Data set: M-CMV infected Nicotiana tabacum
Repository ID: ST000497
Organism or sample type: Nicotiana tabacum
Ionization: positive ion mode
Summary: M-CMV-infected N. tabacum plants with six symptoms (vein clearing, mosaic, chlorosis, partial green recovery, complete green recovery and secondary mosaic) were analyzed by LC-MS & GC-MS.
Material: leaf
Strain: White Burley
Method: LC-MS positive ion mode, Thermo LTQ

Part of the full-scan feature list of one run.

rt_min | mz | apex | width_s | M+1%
5.35 | 368.4 | 1.6e4 | 5 | -
5.35 | 792.5 | 1.1e4 | 3 | -
5.35 | 874.7 | 1.1e4 | 3 | -
5.35 | 610.2 | 1.0e4 | 6 | -
5.36 | 550.8 | 4.9e4 | 2 | 52
5.36 | 315.3 | 4.6e4 | 2 | -
5.36 | 421.4 | 4.0e4 | 2 | -
5.36 | 882.2 | 3.0e4 | 6 | -
5.36 | 643.8 | 2.1e4 | 8 | -
5.36 | 859.7 | 2.1e4 | 4 | -
5.36 | 745.7 | 1.3e4 | 11 | -
5.36 | 762.1 | 1.3e4 | 3 | -
5.37 | 907.6 | 3.0e4 | 6 | -
5.37 | 200.2 | 2.5e4 | 3 | -
5.37 | 904.0 | 1.8e4 | 12 | -
5.37 | 933.8 | 1.8e4 | 3 | -
5.37 | 961.3 | 1.7e4 | 3 | 75
5.37 | 568.6 | 1.6e4 | 2 | -
5.37 | 932.9 | 1.4e4 | 5 | -
5.37 | 840.7 | 1.2e4 | 5 | -
5.38 | 855.7 | 1.3e4 | 10 | -
5.38 | 828.6 | 1.1e4 | 6 | -
5.38 | 975.7 | 1.1e4 | 8 | -
5.38 | 409.4 | 4.1e4 | 3 | 21
5.38 | 393.5 | 3.4e4 | 4 | -
5.38 | 322.4 | 3.0e4 | 6 | -
5.38 | 312.4 | 2.4e4 | 3 | -
5.38 | 639.6 | 2.2e4 | 9 | -
5.38 | 394.4 | 1.6e4 | 6 | -
5.38 | 911.8 | 1.6e4 | 16 | -
5.38 | 850.0 | 1.1e4 | 5 | -
5.38 | 789.7 | 1.1e4 | 13 | -
5.39 | 310.3 | 6.0e4 | 2 | -
5.39 | 369.3 | 4.7e4 | 2 | -
5.39 | 834.8 | 4.5e4 | 2 | -
5.39 | 386.2 | 3.9e4 | 1 | -
5.39 | 404.3 | 3.7e4 | 3 | 39
5.39 | 395.4 | 3.2e4 | 3 | -
5.39 | 353.4 | 2.7e4 | 3 | -
5.39 | 387.3 | 2.6e4 | 3 | -
5.39 | 892.8 | 1.9e4 | 5 | -
5.39 | 741.5 | 1.6e4 | 5 | -
5.39 | 969.9 | 1.6e4 | 12 | -
5.39 | 388.2 | 1.5e4 | 9 | -
5.39 | 757.7 | 1.4e4 | 3 | 65
5.39 | 972.1 | 1.4e4 | 3 | -
5.39 | 832.7 | 1.3e4 | 6 | -
5.39 | 790.0 | 1.2e4 | 8 | -
5.39 | 593.6 | 1.1e4 | 3 | -
5.40 | 960.5 | 4.2e4 | 4 | 58
5.40 | 582.9 | 4.1e4 | 1 | -
5.40 | 390.4 | 2.6e4 | 3 | -
5.40 | 626.5 | 2.2e4 | 3 | -
5.40 | 877.8 | 1.5e4 | 12 | -
5.40 | 491.6 | 1.5e4 | 3 | -
5.40 | 811.3 | 1.4e4 | 3 | -
5.40 | 853.2 | 1.4e4 | 5 | -
5.40 | 790.8 | 1.3e4 | 5 | -
5.40 | 759.5 | 1.3e4 | 4 | -
5.40 | 676.8 | 1.2e4 | 3 | -
5.40 | 744.8 | 1.2e4 | 6 | -
5.40 | 921.7 | 1.1e4 | 7 | -
5.40 | 803.5 | 1.1e4 | 4 | -
5.40 | 953.8 | 1.0e4 | 13 | -
5.40 | 881.7 | 4.5e4 | 4 | -
5.40 | 960.1 | 3.9e4 | 5 | -
5.40 | 880.1 | 3.7e4 | 2 | -
5.40 | 511.5 | 3.4e4 | 2 | -
5.40 | 717.5 | 2.9e4 | 2 | -
5.40 | 904.9 | 2.2e4 | 4 | -
5.40 | 506.4 | 2.0e4 | 1 | -
5.40 | 392.3 | 1.9e4 | 5 | -
5.40 | 631.7 | 1.9e4 | 7 | -
5.40 | 853.8 | 1.7e4 | 5 | -
5.40 | 627.6 | 1.6e4 | 4 | -
5.40 | 651.5 | 1.4e4 | 4 | -
5.40 | 927.9 | 1.3e4 | 7 | 93
5.40 | 857.7 | 1.2e4 | 9 | 77
5.40 | 230.3 | 1.2e4 | 2 | -
5.40 | 362.4 | 1.2e4 | 7 | -
5.40 | 374.4 | 1.2e4 | 6 | -
5.41 | 577.5 | 6.0e4 | 2 | 36
5.41 | 638.5 | 6.0e4 | 4 | -
5.41 | 397.2 | 5.6e4 | 2 | 35
5.41 | 403.2 | 4.9e4 | 3 | -
5.41 | 339.4 | 4.3e4 | 2 | -
5.41 | 300.4 | 3.7e4 | 4 | -
5.41 | 317.3 | 3.0e4 | 3 | -
5.41 | 587.4 | 2.9e4 | 3 | 36
5.41 | 646.3 | 2.7e4 | 3 | -
5.41 | 576.7 | 2.1e4 | 3 | -
5.41 | 883.3 | 2.0e4 | 10 | -
5.41 | 231.3 | 1.9e4 | 2 | -
5.41 | 206.2 | 1.8e4 | 3 | -
5.41 | 179.4 | 1.8e4 | 5 | -
5.41 | 607.1 | 1.7e4 | 3 | -
5.41 | 233.2 | 1.7e4 | 2 | -
5.41 | 425.4 | 1.7e4 | 2 | -
5.41 | 541.6 | 1.6e4 | 4 | -
5.41 | 640.5 | 1.4e4 | 8 | -
5.41 | 977.4 | 1.2e4 | 2 | -
5.41 | 865.6 | 1.2e4 | 11 | -
5.41 | 793.7 | 1.1e4 | 9 | -
5.42 | 633.6 | 2.4e4 | 3 | -
5.42 | 215.3 | 1.7e4 | 4 | -
5.42 | 706.2 | 1.4e4 | 5 | -
5.42 | 739.6 | 1.1e4 | 4 | -
5.42 | 216.4 | 1.1e4 | 9 | -
5.43 | 479.6 | 3.5e4 | 4 | -
5.43 | 845.8 | 2.9e4 | 2 | 54
5.43 | 632.6 | 2.7e4 | 8 | -
5.43 | 481.7 | 1.1e4 | 5 | -
5.43 | 287.1 | 5.6e4 | 3 | -
5.43 | 518.6 | 3.8e4 | 2 | 42
5.43 | 286.6 | 2.4e4 | 5 | -
5.43 | 664.7 | 1.4e4 | 1 | -
5.43 | 839.0 | 1.4e4 | 5 | -
5.43 | 663.8 | 1.3e4 | 3 | -
5.43 | 498.6 | 1.2e4 | 4 | -
5.43 | 970.9 | 1.1e4 | 9 | -
5.43 | 596.6 | 1.1e4 | 8 | -
5.44 | 345.4 | 5.2e4 | 2 | -
5.44 | 549.6 | 2.1e4 | 3 | -
5.44 | 843.9 | 1.8e4 | 3 | 65
5.44 | 544.4 | 1.5e4 | 6 | -
5.44 | 545.3 | 1.4e4 | 5 | -
5.44 | 995.7 | 1.3e4 | 4 | -
5.44 | 611.2 | 1.3e4 | 4 | -
5.44 | 945.8 | 1.3e4 | 5 | -
5.44 | 797.2 | 1.2e4 | 6 | -
5.44 | 917.1 | 1.2e4 | 5 | -
5.44 | 738.8 | 1.1e4 | 4 | -
5.44 | 666.7 | 1.1e4 | 4 | -
5.44 | 742.7 | 1.1e4 | 9 | -
5.44 | 926.7 | 1.0e4 | 5 | -
5.44 | 405.5 | 1.0e4 | 4 | -
5.44 | 589.4 | 1.0e4 | 4 | -
5.45 | 882.7 | 3.4e4 | 2 | 49
5.45 | 540.7 | 2.8e4 | 3 | -
5.45 | 605.3 | 2.5e4 | 2 | -
5.45 | 835.7 | 1.7e4 | 14 | -
5.45 | 913.9 | 1.2e4 | 12 | -
5.45 | 791.9 | 1.1e4 | 7 | 70
5.45 | 793.0 | 1.0e4 | 4 | -
5.45 | 353.4 | 2.2e4 | 3 | -
5.45 | 615.1 | 2.1e4 | 5 | -
5.45 | 885.1 | 2.0e4 | 4 | -
5.45 | 819.8 | 1.6e4 | 6 | -
5.45 | 535.8 | 1.5e4 | 6 | -
5.45 | 749.8 | 1.4e4 | 3 | -
5.45 | 688.5 | 1.1e4 | 6 | -
5.45 | 214.2 | 1.0e4 | 4 | -
5.46 | 931.7 | 5.9e4 | 3 | -
5.46 | 313.6 | 5.4e4 | 3 | -
5.46 | 860.7 | 4.9e4 | 5 | 74
5.46 | 558.2 | 4.5e4 | 2 | -
5.46 | 518.6 | 4.0e4 | 2 | -
5.46 | 590.3 | 3.4e4 | 3 | -
5.46 | 563.6 | 3.3e4 | 3 | 50
5.46 | 591.6 | 3.1e4 | 3 | 33
5.46 | 86.3 | 3.0e4 | 3 | -
5.46 | 833.8 | 2.5e4 | 5 | -
5.46 | 560.3 | 2.5e4 | 1 | -
5.46 | 765.8 | 2.2e4 | 3 | -
5.46 | 269.3 | 2.1e4 | 3 | -
5.46 | 644.8 | 2.1e4 | 3 | -
5.46 | 853.7 | 2.0e4 | 4 | -
5.46 | 615.7 | 1.9e4 | 7 | -
5.46 | 836.7 | 1.9e4 | 6 | -
5.46 | 841.9 | 1.7e4 | 12 | -
5.46 | 949.7 | 1.6e4 | 11 | -
5.46 | 370.6 | 1.6e4 | 3 | -
5.46 | 348.3 | 1.5e4 | 3 | -
5.46 | 579.2 | 1.4e4 | 4 | -
5.46 | 942.9 | 1.4e4 | 8 | -
5.46 | 917.9 | 1.3e4 | 3 | -
5.46 | 104.1 | 1.2e4 | 14 | -
5.46 | 806.2 | 1.2e4 | 3 | -
5.46 | 752.8 | 1.2e4 | 11 | -
5.46 | 608.3 | 1.2e4 | 7 | -
5.46 | 693.7 | 1.2e4 | 21 | -
5.46 | 750.9 | 1.1e4 | 6 | -
5.46 | 762.4 | 1.1e4 | 6 | -
5.46 | 814.7 | 1.1e4 | 2 | -
5.46 | 514.7 | 1.0e4 | 3 | -
5.46 | 675.7 | 1.0e4 | 8 | -
5.46 | 704.7 | 1.0e4 | 2 | -
5.46 | 990.9 | 1.0e4 | 5 | -
5.47 | 863.9 | 2.6e4 | 4 | -
5.47 | 881.2 | 2.3e4 | 4 | -
5.47 | 906.6 | 2.0e4 | 8 | -
5.47 | 697.5 | 1.6e4 | 2 | 43
5.47 | 606.3 | 1.3e4 | 3 | -
5.47 | 756.6 | 1.2e4 | 3 | -
5.47 | 582.4 | 1.1e4 | 3 | -
5.47 | 476.4 | 1.1e4 | 4 | -
5.47 | 712.7 | 1.1e4 | 2 | -
5.48 | 395.5 | 4.5e4 | 4 | 37
5.48 | 705.7 | 1.9e4 | 6 | -
5.48 | 367.3 | 1.7e4 | 3 | -
5.48 | 95.3 | 1.5e4 | 3 | -
5.48 | 751.8 | 1.4e4 | 4 | -
5.48 | 774.9 | 1.4e4 | 20 | -
5.48 | 187.2 | 1.3e4 | 5 | -
5.48 | 956.7 | 1.3e4 | 2 | -
5.48 | 814.0 | 1.1e4 | 3 | -
5.48 | 577.4 | 5.9e4 | 1 | -
5.48 | 882.2 | 2.8e4 | 2 | -
5.48 | 233.3 | 2.4e4 | 2 | -
5.48 | 628.5 | 1.5e4 | 6 | -
5.48 | 958.1 | 1.3e4 | 3 | -
5.49 | 559.5 | 5.4e4 | 3 | -
5.49 | 629.2 | 1.3e4 | 7 | -
5.50 | 829.8 | 3.9e4 | 2 | 60
5.50 | 663.7 | 1.6e4 | 9 | -
5.50 | 696.8 | 1.4e4 | 3 | -
5.50 | 763.8 | 1.3e4 | 3 | -
5.50 | 918.8 | 1.1e4 | 3 | -
5.50 | 779.8 | 2.8e4 | 3 | -
5.50 | 613.6 | 1.7e4 | 5 | -
5.50 | 641.7 | 1.7e4 | 5 | -
5.50 | 232.2 | 1.1e4 | 11 | -
5.51 | 521.6 | 4.0e4 | 2 | -
5.51 | 773.8 | 2.8e4 | 9 | -
5.51 | 610.4 | 2.6e4 | 2 | -
5.51 | 854.8 | 2.3e4 | 1 | -
5.51 | 827.7 | 2.1e4 | 3 | -
5.51 | 840.7 | 1.8e4 | 20 | -
5.51 | 820.8 | 1.7e4 | 5 | -
5.51 | 876.0 | 1.6e4 | 9 | -
5.51 | 709.9 | 1.5e4 | 7 | -
5.51 | 856.1 | 1.5e4 | 6 | -
5.51 | 553.7 | 1.3e4 | 5 | -
5.51 | 431.6 | 1.3e4 | 3 | -
5.51 | 425.5 | 1.3e4 | 3 | -
5.51 | 617.7 | 1.3e4 | 5 | -
5.51 | 852.0 | 1.1e4 | 6 | -
5.51 | 891.0 | 1.0e4 | 4 | -
5.52 | 905.8 | 4.1e4 | 8 | -
5.52 | 384.4 | 3.9e4 | 2 | -
5.52 | 478.6 | 3.0e4 | 3 | -
5.52 | 740.5 | 3.0e4 | 4 | -
5.52 | 880.5 | 2.6e4 | 8 | -
5.52 | 601.5 | 2.5e4 | 5 | -
5.52 | 426.3 | 2.5e4 | 6 | -
5.52 | 793.8 | 2.5e4 | 2 | -
5.52 | 862.8 | 2.2e4 | 3 | -
5.52 | 937.1 | 2.1e4 | 2 | -
5.52 | 554.9 | 2.0e4 | 2 | -
5.52 | 710.9 | 2.0e4 | 2 | -
5.52 | 958.5 | 1.8e4 | 10 | -
5.52 | 393.4 | 1.6e4 | 4 | -
5.52 | 810.7 | 1.5e4 | 7 | -
5.52 | 955.8 | 1.4e4 | 4 | -
5.52 | 816.8 | 1.3e4 | 9 | -
5.52 | 805.7 | 1.3e4 | 4 | 67
5.52 | 707.8 | 1.3e4 | 9 | -
5.52 | 429.5 | 1.2e4 | 3 | -
5.52 | 726.7 | 1.1e4 | 4 | -
5.52 | 866.0 | 1.1e4 | 5 | -
5.52 | 913.1 | 1.1e4 | 3 | -
5.52 | 382.5 | 1.0e4 | 2 | -
5.52 | 690.7 | 1.0e4 | 8 | -
5.52 | 539.7 | 2.8e4 | 2 | -
5.52 | 534.4 | 2.2e4 | 3 | -
5.52 | 551.6 | 2.1e4 | 3 | -
5.52 | 965.0 | 1.8e4 | 9 | -
5.52 | 584.6 | 1.4e4 | 3 | -
5.52 | 686.5 | 1.4e4 | 7 | -
5.52 | 583.6 | 1.3e4 | 3 | -
5.52 | 735.9 | 1.2e4 | 14 | -
5.52 | 293.4 | 1.1e4 | 10 | -
5.53 | 672.3 | 4.1e4 | 2 | -
5.53 | 847.9 | 3.6e4 | 5 | 67
5.53 | 546.6 | 3.3e4 | 2 | 26
5.53 | 691.7 | 2.8e4 | 3 | 62
5.53 | 876.8 | 2.4e4 | 4 | -
5.53 | 428.4 | 1.8e4 | 2 | -
5.53 | 552.8 | 1.4e4 | 7 | -
5.53 | 283.3 | 1.2e4 | 6 | -
5.53 | 507.7 | 1.2e4 | 3 | -
5.53 | 160.3 | 1.2e4 | 7 | -
5.53 | 853.3 | 1.2e4 | 3 | -
5.53 | 791.7 | 1.1e4 | 8 | -
5.54 | 370.3 | 5.0e4 | 2 | -
5.54 | 375.4 | 3.1e4 | 2 | -
5.54 | 715.9 | 2.2e4 | 4 | -
5.54 | 502.6 | 2.2e4 | 2 | -
5.54 | 855.8 | 2.1e4 | 12 | -
5.54 | 817.8 | 2.0e4 | 11 | -
5.54 | 458.5 | 1.6e4 | 3 | -
5.54 | 423.5 | 1.5e4 | 6 | -
5.54 | 228.3 | 1.2e4 | 6 | -
5.54 | 414.4 | 1.2e4 | 2 | -
5.54 | 411.4 | 1.2e4 | 6 | -
5.54 | 463.5 | 1.2e4 | 7 | -
5.54 | 433.5 | 1.1e4 | 6 | -
5.55 | 837.8 | 3.0e4 | 4 | -
5.55 | 328.4 | 2.2e4 | 3 | -
5.55 | 870.9 | 2.1e4 | 4 | -
5.55 | 815.7 | 2.1e4 | 8 | -
5.55 | 811.8 | 1.5e4 | 8 | -
5.55 | 368.6 | 1.4e4 | 3 | -
5.55 | 611.4 | 1.2e4 | 4 | -
5.55 | 929.8 | 1.0e4 | 7 | 86
5.55 | 973.1 | 1.0e4 | 3 | -
5.55 | 560.4 | 2.7e4 | 2 | -
5.55 | 565.7 | 2.0e4 | 2 | -
5.55 | 288.2 | 1.9e4 | 2 | -
5.55 | 883.7 | 1.8e4 | 10 | -
5.55 | 294.8 | 1.6e4 | 6 | -
5.55 | 172.2 | 1.3e4 | 6 | -
5.55 | 536.4 | 1.1e4 | 7 | -
5.56 | 904.8 | 2.7e4 | 17 | -
5.56 | 352.5 | 1.7e4 | 5 | -
5.56 | 399.4 | 1.5e4 | 1 | -
5.56 | 915.0 | 1.3e4 | 3 | -
5.56 | 896.8 | 1.2e4 | 7 | -
5.56 | 469.4 | 1.1e4 | 4 | -
5.57 | 299.3 | 4.5e4 | 4 | -
5.57 | 278.5 | 2.9e4 | 5 | -
5.57 | 703.7 | 2.3e4 | 4 | -
5.57 | 838.6 | 2.1e4 | 6 | -
5.57 | 823.8 | 1.4e4 | 8 | -
5.57 | 627.6 | 1.3e4 | 4 | -
5.57 | 374.5 | 1.2e4 | 3 | -
5.57 | 900.0 | 1.1e4 | 6 | -
5.58 | 321.3 | 5.5e4 | 3 | -
5.58 | 906.9 | 3.5e4 | 6 | -
5.58 | 963.9 | 3.2e4 | 9 | -
5.58 | 797.8 | 2.3e4 | 2 | -
5.58 | 343.5 | 1.7e4 | 3 | -
5.58 | 998.0 | 1.6e4 | 3 | -
5.58 | 627.1 | 4.1e4 | 4 | -
5.58 | 880.9 | 2.5e4 | 8 | -
5.58 | 719.7 | 2.3e4 | 6 | 57
5.58 | 839.7 | 1.9e4 | 4 | -
5.58 | 924.8 | 1.6e4 | 4 | 78
5.58 | 631.8 | 1.5e4 | 2 | -
5.58 | 602.5 | 1.5e4 | 9 | -
5.58 | 901.7 | 1.5e4 | 8 | -
5.58 | 684.9 | 1.5e4 | 3 | -
5.58 | 828.8 | 1.3e4 | 4 | -
5.58 | 818.8 | 1.2e4 | 19 | -
5.58 | 483.4 | 1.1e4 | 5 | -
5.58 | 579.8 | 1.1e4 | 4 | -
5.58 | 945.2 | 1.1e4 | 3 | -
5.58 | 285.3 | 1.1e4 | 3 | -
5.58 | 897.8 | 1.1e4 | 3 | -
5.58 | 628.5 | 1.1e4 | 5 | -
5.58 | 349.4 | 1.0e4 | 4 | -
5.58 | 916.0 | 1.0e4 | 4 | -
5.59 | 845.8 | 3.6e4 | 3 | 54
5.59 | 738.8 | 2.6e4 | 4 | 62
5.60 | 801.8 | 5.8e4 | 2 | 47
5.60 | 329.4 | 4.9e4 | 2 | -
5.60 | 843.8 | 3.7e4 | 3 | 55
5.60 | 892.5 | 2.8e4 | 3 | -
5.60 | 255.2 | 2.4e4 | 4 | -
5.60 | 879.8 | 2.2e4 | 14 | -
5.60 | 821.9 | 2.1e4 | 3 | -
5.60 | 493.9 | 1.8e4 | 3 | -
5.60 | 688.6 | 1.7e4 | 3 | -
5.60 | 842.9 | 1.6e4 | 4 | -
5.60 | 683.8 | 1.4e4 | 6 | -
5.60 | 923.0 | 1.2e4 | 10 | -
5.60 | 852.8 | 1.1e4 | 10 | -
5.60 | 783.7 | 1.8e4 | 11 | -
5.60 | 568.6 | 1.4e4 | 9 | 45
5.60 | 515.5 | 1.3e4 | 4 | -
5.60 | 725.7 | 1.2e4 | 3 | -
5.60 | 856.9 | 1.2e4 | 17 | -
5.60 | 644.6 | 1.0e4 | 3 | -
5.61 | 717.6 | 4.8e4 | 4 | 46
5.61 | 729.6 | 3.5e4 | 6 | -
5.61 | 522.5 | 3.4e4 | 1 | -
5.61 | 337.4 | 3.4e4 | 2 | 30
5.61 | 863.7 | 3.1e4 | 3 | -
5.61 | 881.6 | 2.9e4 | 11 | -
5.61 | 544.6 | 2.8e4 | 1 | 38
5.61 | 761.2 | 2.8e4 | 2 | -
5.61 | 762.2 | 2.5e4 | 4 | -
5.61 | 862.9 | 2.2e4 | 5 | -
5.61 | 789.9 | 1.9e4 | 5 | -
5.61 | 913.9 | 1.9e4 | 7 | 58
5.61 | 95.4 | 1.7e4 | 2 | -
5.61 | 800.6 | 1.5e4 | 8 | -
5.61 | 917.7 | 1.4e4 | 7 | -
5.61 | 986.4 | 1.4e4 | 6 | -
5.61 | 841.6 | 1.2e4 | 8 | -
5.61 | 869.8 | 1.2e4 | 5 | -
5.61 | 582.7 | 1.1e4 | 4 | -
5.61 | 193.1 | 1.1e4 | 7 | -
5.61 | 920.9 | 1.1e4 | 5 | -
5.61 | 461.8 | 1.0e4 | 4 | -
5.62 | 291.2 | 6.0e4 | 2 | -
5.62 | 865.7 | 4.5e4 | 3 | 80
5.62 | 722.8 | 3.8e4 | 3 | -
5.62 | 627.9 | 3.7e4 | 3 | -
5.62 | 831.9 | 2.9e4 | 3 | -
